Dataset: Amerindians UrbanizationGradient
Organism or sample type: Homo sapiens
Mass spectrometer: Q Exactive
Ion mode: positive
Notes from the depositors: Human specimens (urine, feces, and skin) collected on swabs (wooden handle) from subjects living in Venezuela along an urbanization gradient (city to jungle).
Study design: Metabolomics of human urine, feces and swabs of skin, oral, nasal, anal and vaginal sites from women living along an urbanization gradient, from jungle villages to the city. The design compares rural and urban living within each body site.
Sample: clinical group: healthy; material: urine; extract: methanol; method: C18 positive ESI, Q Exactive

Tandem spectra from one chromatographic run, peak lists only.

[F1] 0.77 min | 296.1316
150.0775	100
85.0285	30
121.0284	22
100.0758	7
232.9287	5
60.0812	4
250.9380	4

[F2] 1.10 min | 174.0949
130.0653	100
132.0258	35
125.0028	32
128.9510	23
146.9616	20
135.9456	11
106.9921	9
153.9562	8
123.0203	8
158.0029	7

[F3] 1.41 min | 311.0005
224.0234	100
287.9846	93
305.9949	37
180.0116	27
242.0342	22
196.0284	22
198.0439	21
178.0177	21
206.0112	20
180.0334	19

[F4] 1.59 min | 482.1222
259.0753	100
277.0857	66
206.0491	18
303.0648	18
116.0021	11
260.0573	10
134.0125	10
482.1234	10
160.0283	9
321.0757	8

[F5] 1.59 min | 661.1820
259.0753	100
277.0857	65
482.1237	39
206.0491	12
438.1338	12
321.0757	9
260.0590	8
160.0283	7
192.0332	6
116.0020	5

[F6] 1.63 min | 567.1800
259.0753	100
277.0857	75
303.0709	39
344.1284	19
206.0494	12
160.0284	11
567.1759	9
192.0335	8
479.1957	7
116.0019	7

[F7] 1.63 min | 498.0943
234.0213	100
293.0579	86
275.0471	61
307.0369	54
319.0372	33
274.0394	22
175.0167	19
273.0316	18
232.0422	16
157.9899	14

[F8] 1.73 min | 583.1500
234.0214	100
293.0580	72
275.0470	63
307.0374	47
274.0399	38
319.0377	25
232.0420	20
273.0308	14
208.0058	11
130.0497	10

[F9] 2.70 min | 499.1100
341.0914	100
323.0801	45
279.0903	28
170.0607	24
297.1010	16
365.0907	8
261.0799	8
123.0441	4
364.1093	4
255.1207	4

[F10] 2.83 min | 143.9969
79.0181	100
88.0233	71
84.9599	38
122.0193	19
121.9663	18
56.9653	13
70.0129	13
102.9704	11
120.9809	6
97.0285	4

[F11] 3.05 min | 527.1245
301.0492	100
283.0386	44
257.0599	20
170.0602	19
228.0335	17
141.0183	11
246.0436	8
527.1212	8
275.0701	7
319.0601	6

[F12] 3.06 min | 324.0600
301.0491	100
283.0388	42
228.0335	40
257.0599	28
246.0438	19
275.0701	8
239.0489	5
302.0521	4
83.9758	4

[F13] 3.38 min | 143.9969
79.0181	100
88.0233	67
84.9599	21
121.9662	16
56.9653	14
122.0193	13
70.0129	12
102.9703	6

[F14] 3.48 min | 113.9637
71.0295	100
80.0347	30
72.9375	20
90.9478	9
91.0013	8
86.0715	5
100.0244	4
79.0545	3
113.9637	3
72.0811	3

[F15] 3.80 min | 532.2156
172.9428	100
445.1567	99
190.9533	83
195.9587	74
213.9693	72
427.1456	39
258.2294	29
154.9321	21
486.1838	18
257.2269	18

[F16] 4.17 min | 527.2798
504.2633	100
486.2535	64
522.2764	16
505.2656	12
460.2725	8
487.2573	5
478.2845	4
145.0861	4
442.2598	4

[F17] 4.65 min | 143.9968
79.0181	100
88.0233	60
70.0129	14
56.9653	13
121.9662	11
84.9598	7
122.0192	5

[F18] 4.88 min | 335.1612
335.1616	100
265.1311	2
171.9037	2
91.0543	2
57.0341	2
147.0698	2
182.0797	2
95.0855	1

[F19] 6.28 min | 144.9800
121.9662	100
62.9295	18
103.9556	11
144.9823	6

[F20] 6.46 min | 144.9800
121.9662	100
62.9295	18
103.9556	11
144.9822	6

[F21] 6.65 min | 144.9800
121.9662	100
62.9295	17
103.9556	11
144.9822	6

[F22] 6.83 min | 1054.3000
299.0611	100
91.0574	95
239.0950	89
355.0705	81
167.0556	56
225.0429	45
359.0282	37
285.0097	31
73.0471	25
149.0454	18

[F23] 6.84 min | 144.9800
121.9661	100
62.9295	17
103.9555	11
144.9822	6

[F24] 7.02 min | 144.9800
121.9661	100
62.9295	17
103.9555	11
144.9822	6

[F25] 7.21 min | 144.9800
121.9661	100
62.9295	17
103.9555	11
144.9822	6

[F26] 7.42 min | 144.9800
121.9662	100
62.9295	16
103.9556	11
144.9822	7

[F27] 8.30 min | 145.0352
84.9598	100
122.0193	63
121.9662	31
102.9703	27
120.9809	14
97.0077	5
62.9294	5
56.9653	3

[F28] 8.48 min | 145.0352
84.9598	100
122.0193	46
102.9703	28
120.9809	15
121.9662	15
56.9653	4
97.0077	4

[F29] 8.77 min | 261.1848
261.1848	100
57.0705	23
205.1225	13
120.0809	7
255.2290	3
